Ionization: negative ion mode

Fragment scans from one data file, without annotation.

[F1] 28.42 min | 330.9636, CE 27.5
112.986 999
127.001 312
68.898 212

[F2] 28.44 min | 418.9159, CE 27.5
146.966 999
61.988 617
68.993 205

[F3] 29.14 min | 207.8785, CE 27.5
161.886 999
207.879 182
176.859 57

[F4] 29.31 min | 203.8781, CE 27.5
157.885 999
158.886 609
203.878 198

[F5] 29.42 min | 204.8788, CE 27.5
158.886 999
159.885 345
204.879 190
162.893 41

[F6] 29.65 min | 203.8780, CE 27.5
157.885 999
158.886 604
203.878 181
